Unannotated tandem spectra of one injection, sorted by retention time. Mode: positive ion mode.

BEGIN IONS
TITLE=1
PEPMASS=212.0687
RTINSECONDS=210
212.0680 999
198.0540 94
107.0847 92
192.0751 81
177.0405 71
152.0626 65
186.0687 58
155.1057 54
121.0271 52
165.0718 52
99.0442 49
131.0456 49
164.0553 49
195.0663 49
183.0793 48
167.0133 43
167.0806 43
195.8215 38
END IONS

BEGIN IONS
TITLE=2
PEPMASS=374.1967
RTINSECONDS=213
374.1973 999
272.1298 338
230.1178 328
202.0877 231
172.0750 97
244.1336 60
216.1015 49
144.0823 41
222.0928 36
254.1179 35
290.1404 34
273.1332 34
200.0693 33
203.0889 29
231.1187 26
260.1319 22
182.0747 22
340.1259 22
END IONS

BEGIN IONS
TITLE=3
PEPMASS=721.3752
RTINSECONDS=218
721.3765 999
719.3619 476
703.3641 91
701.3557 52
704.3693 30
541.3138 29
559.3198 29
353.0849 27
718.3499 22
185.0421 20
702.3618 19
381.1161 18
207.0643 17
368.1051 15
245.0852 15
127.0368 14
369.1127 12
176.0733 12
END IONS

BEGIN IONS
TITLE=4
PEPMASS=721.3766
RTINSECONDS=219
721.3784 999
719.3624 702
703.3660 103
702.3481 90
718.3544 85
701.3582 56
381.1135 55
207.0635 53
541.3189 43
203.0731 41
272.1251 41
258.0794 39
353.0854 39
559.3467 38
700.3452 38
717.3438 35
704.3609 34
355.1227 32
END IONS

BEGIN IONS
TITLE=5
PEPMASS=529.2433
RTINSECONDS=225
290.1292 999
233.1083 250
291.1322 193
487.2375 176
529.2410 139
130.0656 108
234.1128 86
441.2275 84
451.2227 64
433.1975 63
364.2055 56
469.2085 53
423.2134 50
165.0670 48
355.1955 47
488.2324 47
121.0662 45
241.1158 45
END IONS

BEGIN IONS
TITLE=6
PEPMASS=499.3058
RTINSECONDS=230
258.0767 999
259.0955 344
226.1230 165
258.1497 159
133.1005 112
481.2991 82
215.0564 72
245.0830 55
273.0612 53
184.0744 51
229.0476 48
264.0569 46
243.0552 43
93.0701 36
259.1502 36
137.0974 33
268.0668 31
267.0619 30
END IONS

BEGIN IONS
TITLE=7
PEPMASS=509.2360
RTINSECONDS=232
267.0641 999
245.0828 849
509.2360 673
289.0533 222
246.0853 212
203.0685 167
268.0675 166
283.0945 131
281.0773 65
262.1112 64
491.2348 55
212.0440 51
423.2334 48
507.2201 48
133.0993 46
507.1792 39
204.0716 39
161.1355 39
END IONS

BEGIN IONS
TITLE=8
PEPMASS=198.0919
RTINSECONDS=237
156.0817 999
198.0933 789
154.0655 65
175.0424 59
157.0829 49
98.0248 30
189.0607 28
97.9914 27
182.0425 27
156.0506 25
131.0484 22
147.0353 22
182.1031 22
183.0664 22
129.0663 22
158.0729 20
END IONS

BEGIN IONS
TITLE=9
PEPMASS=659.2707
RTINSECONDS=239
340.1177 999
502.1730 203
310.0705 183
325.0947 67
341.1209 62
437.1979 33
399.1454 31
284.0586 29
657.2764 26
161.1326 25
282.0757 25
599.2582 24
659.2739 23
282.1277 23
207.0676 23
311.0748 21
503.1732 20
END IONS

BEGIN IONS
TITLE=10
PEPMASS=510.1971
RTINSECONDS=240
262.1458 999
281.0772 717
283.0938 691
251.0666 489
244.1350 461
188.0696 425
176.0707 362
507.2242 290
289.0536 277
160.0746 220
284.0996 152
263.1462 127
189.0737 119
290.0600 109
185.1130 101
249.0337 96
288.0846 96
508.2148 96
END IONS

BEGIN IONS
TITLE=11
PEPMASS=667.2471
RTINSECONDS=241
621.2056 999
340.1204 775
664.2992 477
226.0692 462
664.2255 388
622.2076 355
177.0341 290
314.1253 217
310.0660 198
665.2319 198
665.3006 181
207.0655 149
502.1682 143
180.0840 132
341.1233 132
609.2748 132
145.0562 126
195.1003 120
END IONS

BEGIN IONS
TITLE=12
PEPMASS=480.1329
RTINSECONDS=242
272.1294 999
273.1311 170
480.1312 147
202.0866 144
244.1337 97
249.0757 92
172.0755 71
239.0928 58
251.0700 40
144.0802 34
254.1136 33
240.1014 30
212.1064 29
188.0698 28
304.0998 23
250.0758 23
245.1372 22
133.1033 21
END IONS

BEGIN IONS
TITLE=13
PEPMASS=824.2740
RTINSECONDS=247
177.0323 999
205.0496 926
249.0377 760
596.1394 680
289.0515 534
824.2708 476
189.0553 349
231.0431 334
521.1082 321
193.0505 244
307.0789 218
201.0585 207
250.0381 190
822.3590 162
169.0618 159
224.1094 151
251.0315 151
146.0107 143
END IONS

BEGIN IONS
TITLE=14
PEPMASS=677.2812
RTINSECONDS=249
677.2792 999
161.0609 846
599.2462 776
127.0378 515
455.2046 460
185.0975 436
659.2722 432
409.1979 397
393.2135 371
187.1111 368
600.2534 368
349.1429 358
199.1469 356
159.1144 351
183.1168 351
437.1969 345
121.1020 343
261.1309 336
END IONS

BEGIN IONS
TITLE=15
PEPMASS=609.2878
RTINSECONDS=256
609.2897 999
507.2196 425
349.1402 301
379.2431 289
552.1454 225
508.2203 187
289.0535 133
451.2064 100
259.1665 96
227.0546 81
159.1139 76
183.0795 74
145.1004 72
553.1533 72
271.0387 70
156.0670 68
179.0780 66
445.2208 65
END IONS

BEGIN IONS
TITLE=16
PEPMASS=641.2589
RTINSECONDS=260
581.2358 999
95.0489 911
392.1967 876
582.2449 823
349.1427 792
161.0635 625
321.1833 603
639.2631 541
391.1884 519
225.0923 462
224.1093 458
133.1020 453
127.0372 444
187.1101 436
241.1692 396
517.2227 396
215.1112 392
349.1787 383
END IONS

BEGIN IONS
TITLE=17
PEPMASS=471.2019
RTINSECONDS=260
413.1969 999
471.1968 666
427.2062 330
425.2002 304
229.0848 290
161.0606 272
105.0721 221
167.0858 220
175.1167 212
121.1040 200
145.0648 194
455.2088 193
227.1051 184
365.1789 173
279.1389 167
338.1390 167
367.1900 167
159.1178 162
END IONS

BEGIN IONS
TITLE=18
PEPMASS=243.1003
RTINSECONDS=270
189.0562 999
243.0998 741
150.0564 192
131.0495 140
133.0640 121
200.0710 119
159.0450 112
203.0323 110
175.0413 91
217.0865 91
233.0938 86
213.0539 85
219.0755 83
169.0687 80
183.0559 73
171.9903 71
199.0629 70
204.9487 70
END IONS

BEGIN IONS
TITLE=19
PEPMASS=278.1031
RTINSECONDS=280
166.0506 999
113.0602 257
121.0283 210
167.0542 149
278.1006 124
133.0299 113
148.0401 80
81.0330 41
138.0598 40
166.0184 36
114.0639 35
260.2119 24
85.0634 22
189.0927 22
246.0781 22
156.0627 22
END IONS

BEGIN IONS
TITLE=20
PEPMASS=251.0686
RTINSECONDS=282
251.0703 999
121.1009 92
166.0787 74
131.0445 53
157.0988 51
115.0530 50
149.0606 47
210.9861 47
105.0357 45
133.0981 44
166.0495 41
194.0768 41
234.1261 41
143.0838 38
221.1540 36
147.1169 35
180.0423 35
97.0528 34
END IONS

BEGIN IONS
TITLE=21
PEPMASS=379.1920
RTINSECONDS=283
159.0090 999
95.0108 128
379.1924 102
160.0113 27
161.0055 26
END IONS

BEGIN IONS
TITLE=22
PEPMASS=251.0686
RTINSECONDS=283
251.0713 999
249.0611 926
240.0515 777
171.0472 528
175.0364 501
176.0400 402
144.0328 329
239.0427 291
231.0503 280
187.0482 226
221.0213 214
136.0261 210
194.0112 199
232.1012 184
230.0358 172
135.0262 165
179.0618 165
166.0489 157
END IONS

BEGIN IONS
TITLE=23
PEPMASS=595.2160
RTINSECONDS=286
365.1219 999
374.1259 511
268.0835 294
250.0783 270
364.1158 153
231.0524 145
240.0559 111
375.1292 104
249.0625 103
465.2205 101
259.0834 98
293.1722 94
373.1130 88
177.0537 85
592.3031 82
366.1183 76
573.1558 75
593.2776 74
END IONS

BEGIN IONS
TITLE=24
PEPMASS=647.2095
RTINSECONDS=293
134.0601 999
399.1560 567
647.2075 439
152.0703 238
400.1585 123
166.0503 111
135.0628 70
349.1384 66
482.1615 63
234.1118 52
127.0389 49
302.1096 32
194.0819 32
216.1014 32
364.1065 32
159.0809 31
159.0301 30
121.0274 28
END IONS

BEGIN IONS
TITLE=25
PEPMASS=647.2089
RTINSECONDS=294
647.2076 999
134.0604 886
399.1556 853
166.0504 273
152.0717 240
400.1593 238
349.1407 178
302.1019 134
127.0363 123
135.0641 122
245.0802 98
345.2376 74
116.0480 73
234.1134 68
343.1133 68
216.1054 66
205.0495 58
644.4015 55
END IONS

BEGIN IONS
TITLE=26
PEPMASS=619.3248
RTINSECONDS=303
361.2356 999
281.0793 746
259.1664 495
362.2391 287
283.0949 156
282.0819 125
299.0895 104
125.0580 99
260.1712 77
81.0315 75
201.1278 66
284.0931 55
363.2456 35
300.0998 25
183.0865 22
95.0862 21
END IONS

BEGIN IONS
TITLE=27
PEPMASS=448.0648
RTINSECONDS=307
194.0099 999
281.0793 297
448.0641 198
195.0132 148
196.0061 85
200.1075 79
134.0598 78
282.0814 58
165.9785 46
255.0541 34
283.0862 26
201.1103 22
347.1353 21
251.1270 20
END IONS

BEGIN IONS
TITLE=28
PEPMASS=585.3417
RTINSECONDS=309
330.1609 999
585.3427 852
133.1025 691
259.1688 597
465.2914 296
159.1216 282
340.1282 282
310.0701 276
273.0638 273
583.2126 264
274.0576 260
449.3073 250
321.2209 232
209.1319 227
241.1622 227
281.0762 227
107.0853 220
185.1333 211
END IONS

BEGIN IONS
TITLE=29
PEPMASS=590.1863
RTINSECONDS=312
120.0447 999
204.1028 632
342.1366 410
330.1593 342
340.1127 177
272.0552 141
343.1360 122
569.2309 118
587.3960 115
590.1830 106
273.0654 101
588.1718 101
162.0563 92
127.0388 90
198.0881 76
186.0936 76
361.2378 74
572.1815 74
END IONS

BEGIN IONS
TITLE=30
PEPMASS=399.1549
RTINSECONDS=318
150.0544 999
234.1129 423
399.1548 339
168.0652 334
187.0749 156
167.0577 112
122.0591 99
145.0643 95
151.0593 79
161.0952 76
232.0972 70
235.1168 57
378.1154 48
132.0450 43
166.0489 41
121.0287 34
159.0799 32
188.0778 26
END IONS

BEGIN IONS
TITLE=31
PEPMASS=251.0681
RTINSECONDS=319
251.0688 999
134.0668 10
END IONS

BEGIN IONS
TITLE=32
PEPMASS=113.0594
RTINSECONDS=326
113.0590 999
81.0339 182
85.0648 130
82.0353 34
89.0400 24
END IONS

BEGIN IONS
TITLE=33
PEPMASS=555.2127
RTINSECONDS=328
555.2128 999
274.0713 539
272.0553 506
327.1597 320
244.0610 275
273.0621 234
354.0973 192
259.0478 152
372.1080 95
252.1393 83
328.1659 79
229.0867 76
283.1551 68
355.1044 63
245.0630 56
275.0737 56
282.1475 56
266.1560 55
END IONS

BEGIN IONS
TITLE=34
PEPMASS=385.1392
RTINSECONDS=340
136.0397 999
120.0459 638
220.0970 579
177.0553 551
371.1041 310
119.0490 248
229.0862 228
266.0697 215
161.0966 212
181.0860 183
337.1421 162
293.0843 141
267.1021 140
257.0628 138
137.0385 129
207.1031 128
303.0533 125
347.1257 118
END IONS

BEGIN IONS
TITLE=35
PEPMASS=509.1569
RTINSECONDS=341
281.0791 999
251.0687 424
282.0813 163
299.0920 141
252.0720 64
269.0810 52
259.0977 51
229.0850 49
293.1070 47
401.1124 36
300.0909 29
196.1151 22
283.0853 21
266.1544 21
END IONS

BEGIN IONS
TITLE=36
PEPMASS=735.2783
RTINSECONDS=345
281.0799 999
477.1895 522
299.0888 189
282.0820 184
478.1944 174
259.0971 120
260.0994 53
479.1970 44
266.1569 36
300.0919 32
495.2022 26
433.1981 25
196.1138 23
284.1671 22
END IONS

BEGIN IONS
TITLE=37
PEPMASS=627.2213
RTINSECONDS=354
369.1319 999
316.2869 284
370.1356 218
298.2747 52
317.2890 49
316.1169 40
229.0846 31
280.2662 27
371.1375 26
END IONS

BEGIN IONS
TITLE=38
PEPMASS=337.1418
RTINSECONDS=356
337.1443 999
310.0724 347
269.0797 248
335.2209 158
268.0681 131
284.0588 116
161.1316 106
325.0926 99
119.0845 94
251.0668 94
310.1027 92
297.1074 87
282.0819 79
308.0538 79
225.0546 62
159.1189 52
219.1754 52
264.0721 50
END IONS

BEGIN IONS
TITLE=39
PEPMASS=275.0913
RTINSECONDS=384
233.0811 999
205.0496 278
275.0907 159
234.0846 141
177.0537 54
217.0486 47
218.0579 45
202.0238 36
END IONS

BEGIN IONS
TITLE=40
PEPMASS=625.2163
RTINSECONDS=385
392.1251 999
622.0333 537
243.1036 378
581.2767 376
623.2401 372
399.1381 309
400.1207 290
401.1336 271
393.1200 244
280.0843 240
288.0811 223
289.0899 180
340.1160 180
402.1178 179
397.1662 159
263.0646 156
505.7416 156
384.1034 154
END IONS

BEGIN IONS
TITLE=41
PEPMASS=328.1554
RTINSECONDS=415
134.0599 999
218.1193 384
152.0719 140
177.0901 137
135.0450 107
109.0279 107
135.0635 74
219.1219 71
239.0715 69
271.0983 51
285.1137 44
297.1112 41
241.0482 36
259.0947 30
255.0665 27
213.0547 27
116.0487 27
159.0815 26
END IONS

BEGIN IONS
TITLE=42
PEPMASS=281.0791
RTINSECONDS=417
281.0815 999
258.0791 252
270.0917 92
259.0799 86
177.0218 75
278.0581 74
236.1431 72
264.1398 72
217.0976 71
249.2543 70
219.1342 67
243.0655 60
163.0303 59
246.0851 59
255.0345 58
243.1484 56
249.0701 56
270.1272 56
END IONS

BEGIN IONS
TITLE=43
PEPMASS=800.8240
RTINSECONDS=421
493.1636 999
257.0811 723
644.2536 579
313.1453 566
644.7576 427
491.1960 334
497.1909 307
645.2587 227
491.6967 206
341.1227 185
488.1851 179
494.1625 163
497.6959 156
313.0917 155
322.0964 137
797.5270 136
258.0844 132
435.1328 127
END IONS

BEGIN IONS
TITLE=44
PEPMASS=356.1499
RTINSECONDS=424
134.0599 999
354.1349 932
218.1190 412
238.1236 302
152.0704 284
256.1322 279
356.1507 222
322.1118 186
284.0569 173
298.0677 169
324.0852 160
205.0855 148
163.1503 143
339.1115 113
161.0977 106
267.0974 100
189.0566 91
203.1793 90
END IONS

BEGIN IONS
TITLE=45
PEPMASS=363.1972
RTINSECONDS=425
361.2367 999
143.0126 422
243.1766 377
296.0661 167
322.1392 147
195.0662 146
259.1615 106
81.0306 78
201.1258 73
81.0670 71
275.0917 66
285.0463 63
229.0828 61
152.0617 60
322.0710 55
361.1702 55
175.0387 54
230.0847 53
END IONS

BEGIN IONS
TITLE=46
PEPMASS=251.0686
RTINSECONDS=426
251.0694 999
249.1109 217
186.0894 141
168.0810 123
235.1322 116
195.0549 109
196.0609 106
231.0990 96
208.0726 84
232.1113 82
180.0683 79
92.0409 76
156.0815 76
191.0756 76
196.1131 74
128.0359 71
149.0939 71
198.0938 67
END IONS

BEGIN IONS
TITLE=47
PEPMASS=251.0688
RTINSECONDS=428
251.0690 999
214.0161 37
159.0378 34
232.0292 31
81.0687 29
147.1246 28
152.0812 28
193.1208 27
198.1147 26
235.1346 26
193.0182 26
112.9891 24
118.0725 24
181.0932 22
167.0729 21
206.1172 21
236.1411 21
234.1578 20
END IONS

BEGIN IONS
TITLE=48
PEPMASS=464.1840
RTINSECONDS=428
265.0848 999
464.1842 724
222.0910 135
266.0875 127
201.1118 48
449.3065 46
229.0818 39
267.0900 37
145.1031 27
175.1470 25
200.1063 25
251.0625 25
119.0858 23
176.0742 23
109.1033 21
133.1019 21
240.1007 20
END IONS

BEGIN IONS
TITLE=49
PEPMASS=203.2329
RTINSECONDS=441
203.2334 999
147.1555 227
95.1104 202
119.1167 198
109.1301 180
133.1362 147
121.1328 106
81.0911 101
161.1748 93
105.0975 77
123.1490 74
135.1524 61
107.1133 59
149.1727 58
175.1949 49
93.0951 46
148.1605 42
83.1072 23
END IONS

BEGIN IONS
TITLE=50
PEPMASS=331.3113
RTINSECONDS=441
243.2372 999
81.0524 879
111.0709 633
331.3113 413
244.2389 165
107.1139 119
147.1575 115
203.2337 104
95.1099 101
163.1912 98
133.1362 62
169.1288 58
261.2547 50
135.1538 50
81.0923 40
93.0946 37
82.0564 36
164.1927 35
END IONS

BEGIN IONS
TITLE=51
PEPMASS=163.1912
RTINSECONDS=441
163.1913 999
107.1135 711
81.0913 372
79.0749 67
93.0945 51
95.1106 50
121.1330 43
108.1179 34
135.1508 27
91.0791 22
83.1069 18
END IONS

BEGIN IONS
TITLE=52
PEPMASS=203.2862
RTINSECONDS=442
147.1940 999
119.1478 749
133.1713 498
81.1131 339
107.1417 286
121.1644 273
105.1245 256
93.1194 116
160.2066 89
134.1773 66
161.1812 63
79.0960 61
120.1523 56
145.1787 54
146.1790 51
173.2247 44
159.2009 43
82.1158 40
END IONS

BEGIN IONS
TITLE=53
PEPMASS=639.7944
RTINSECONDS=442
331.3987 999
243.3004 247
332.4026 235
81.0736 142
111.1001 116
169.1726 38
244.3029 38
333.4061 27
END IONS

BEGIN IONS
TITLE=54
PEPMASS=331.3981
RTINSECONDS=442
243.2997 999
81.0737 974
111.1001 673
331.3989 310
244.3044 174
147.1944 72
82.0776 68
169.1741 64
119.1472 54
261.3233 46
133.1731 43
107.1411 39
81.1118 35
121.1627 34
217.1251 29
105.1249 25
145.0920 23
273.2166 21
END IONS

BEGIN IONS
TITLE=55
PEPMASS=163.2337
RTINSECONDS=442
107.1415 999
81.1124 525
79.0959 94
93.1179 94
121.1643 65
108.1457 47
END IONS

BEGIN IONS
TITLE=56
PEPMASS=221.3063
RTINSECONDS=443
133.1712 999
147.1939 763
119.1477 649
121.1647 545
81.1123 539
107.1414 401
161.1816 198
93.1189 153
148.1964 117
125.1635 69
205.1834 69
139.1842 66
120.1263 55
99.1285 53
184.0237 52
131.1525 51
176.1381 50
162.1822 47
END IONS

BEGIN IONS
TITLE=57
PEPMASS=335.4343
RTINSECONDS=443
81.1128 999
93.1182 819
121.1646 720
107.1423 602
105.1252 593
79.0963 430
314.3481 409
147.1935 360
159.1159 265
119.1475 238
141.0950 234
133.1735 230
91.1022 214
173.2242 200
272.2993 182
159.2017 164
85.1093 151
233.2435 151
END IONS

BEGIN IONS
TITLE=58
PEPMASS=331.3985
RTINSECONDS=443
243.3002 999
111.0998 871
81.0733 804
331.3992 419
217.1639 388
273.2227 296
244.3041 272
217.1266 260
81.1122 200
119.1482 138
329.3095 119
107.1410 106
147.1937 103
131.1171 98
169.1718 95
329.3475 87
261.3207 80
218.1665 78
END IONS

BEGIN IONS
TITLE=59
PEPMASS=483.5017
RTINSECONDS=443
483.5027 999
149.0756 297
259.2334 84
357.4283 44
121.1648 21
147.1938 18
93.1187 17
251.2037 16
81.1130 15
119.1470 13
161.1817 13
131.1535 13
413.4850 12
229.2057 12
252.2001 11
107.1425 11
133.1699 10
167.0929 9
END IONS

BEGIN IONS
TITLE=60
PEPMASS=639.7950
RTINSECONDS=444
331.3992 999
332.4035 243
243.2993 231
81.0737 155
111.0998 67
338.2807 46
169.1738 43
380.3851 39
244.3042 37
256.2698 35
333.4104 27
339.2843 20
END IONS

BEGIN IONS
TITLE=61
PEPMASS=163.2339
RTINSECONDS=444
107.1418 999
81.1126 416
79.0964 167
93.1186 145
82.1181 69
161.1210 58
108.1426 37
143.1013 37
149.1339 26
117.1305 22
129.1395 22
145.0913 21
78.0875 20
127.0731 20
END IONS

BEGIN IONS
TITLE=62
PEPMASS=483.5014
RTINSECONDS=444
483.5017 999
149.0755 388
259.2333 81
357.4295 48
81.1134 21
252.2046 21
167.0950 19
93.1189 18
223.1558 18
229.2028 16
252.3094 15
131.1557 14
251.2018 14
119.1475 13
189.1565 13
79.0950 11
133.1707 11
107.1420 10
END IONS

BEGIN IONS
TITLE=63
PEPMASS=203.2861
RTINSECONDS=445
147.1945 999
119.1482 700
121.1640 626
133.1716 574
107.1420 474
105.1250 472
81.1111 468
120.1077 384
93.1187 362
91.1027 235
134.1729 99
148.1965 91
201.1896 85
159.1069 78
172.1098 75
159.2004 73
117.1353 72
183.1293 70
END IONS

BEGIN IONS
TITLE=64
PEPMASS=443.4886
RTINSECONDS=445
183.1378 999
155.0916 539
115.1356 414
259.2331 219
443.4903 143
205.1555 136
441.4748 117
121.0927 77
91.1011 69
229.2029 69
279.2530 65
243.2286 56
278.2509 54
280.2661 54
440.4710 54
127.0788 53
81.1122 52
99.0376 51
END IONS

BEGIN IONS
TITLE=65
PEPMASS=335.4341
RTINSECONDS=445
81.1127 999
93.1187 521
107.1408 486
173.2243 310
91.1024 306
79.0959 272
133.1691 244
119.1475 226
145.1768 197
105.1249 143
159.1994 139
99.1311 133
273.3024 121
272.2953 117
131.1520 99
97.1144 97
254.2747 93
146.1782 92
END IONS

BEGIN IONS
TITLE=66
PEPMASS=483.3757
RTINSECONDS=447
483.3766 999
149.0365 311
335.3464 150
259.1650 118
252.2046 44
336.3519 40
95.1092 30
93.0941 29
266.2232 27
357.3318 27
81.0909 27
107.1136 26
210.1823 26
229.1459 24
167.0519 23
251.1354 22
268.2400 21
121.1332 20
END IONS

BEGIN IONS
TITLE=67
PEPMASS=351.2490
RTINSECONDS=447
351.2534 999
159.0758 559
141.0603 428
177.0868 426
195.1064 302
200.1115 285
308.1770 260
349.2340 231
218.1293 181
299.1707 173
182.0999 120
247.1654 113
143.0432 108
225.1463 107
183.0996 100
197.1106 99
241.1483 99
178.1229 97
END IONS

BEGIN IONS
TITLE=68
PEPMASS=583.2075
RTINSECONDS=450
288.0876 999
583.2067 346
289.0892 157
273.0631 115
287.0790 95
329.1728 68
210.0899 68
338.1034 52
351.1579 49
352.1606 47
581.2881 44
581.2522 37
290.0917 36
244.0623 33
258.0765 31
565.1982 30
510.2048 26
327.1666 24
END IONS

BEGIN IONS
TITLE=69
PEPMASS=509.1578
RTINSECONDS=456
281.0785 999
251.0687 340
282.0836 212
299.0889 129
507.2715 116
264.1397 62
313.1425 50
236.1467 49
184.0761 49
181.0894 47
229.0822 46
269.0746 46
340.2957 45
506.2363 42
265.1414 42
252.0679 40
313.2738 40
266.1543 37
END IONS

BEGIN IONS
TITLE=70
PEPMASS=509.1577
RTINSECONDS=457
281.0797 999
251.0697 494
264.1411 139
282.0838 121
299.0898 121
269.0788 89
252.0709 69
339.2902 61
313.2737 57
507.2480 53
268.1687 53
507.2773 51
265.0826 50
184.0729 50
506.2977 50
265.1414 49
266.1553 48
507.1866 44
END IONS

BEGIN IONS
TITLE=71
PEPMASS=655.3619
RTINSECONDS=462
343.2256 999
123.0414 312
243.1724 230
344.2284 182
163.1491 75
81.0315 39
244.1766 33
203.1789 32
147.1173 29
345.2291 27
229.0858 26
311.2570 26
109.1033 21
262.0757 21
END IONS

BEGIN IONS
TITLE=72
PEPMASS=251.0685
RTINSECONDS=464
251.0693 999
195.0604 112
234.1268 112
214.0641 90
220.0553 77
219.1081 75
107.0792 73
220.1110 73
235.1347 73
123.0408 67
204.0825 66
136.9320 62
149.1270 62
223.2007 62
94.0713 60
154.0611 60
196.0650 60
208.1085 60
END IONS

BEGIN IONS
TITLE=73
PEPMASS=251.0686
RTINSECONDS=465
251.0654 999
195.0624 95
197.1110 90
192.0806 79
194.1001 74
234.1297 74
186.0625 65
208.1107 65
210.1304 60
141.0249 58
196.0675 57
154.9417 52
127.0046 51
205.0900 51
120.0450 47
133.0656 47
236.1071 47
114.0624 44
END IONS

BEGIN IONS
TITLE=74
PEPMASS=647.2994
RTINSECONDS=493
321.1470 999
349.1420 879
271.0965 343
350.1467 236
327.1595 227
322.1489 186
241.0490 84
321.2393 78
367.1555 71
346.2454 65
203.1801 64
345.2412 54
241.0862 52
226.0625 50
253.0833 46
213.0536 41
221.1911 41
339.1576 39
END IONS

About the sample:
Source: Citrus sinensis
Instrument: maXis 4G
Preparation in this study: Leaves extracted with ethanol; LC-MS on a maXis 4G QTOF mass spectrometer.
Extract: ethanol
Method: maXis 4G LC-MS
Material: leaf
Study: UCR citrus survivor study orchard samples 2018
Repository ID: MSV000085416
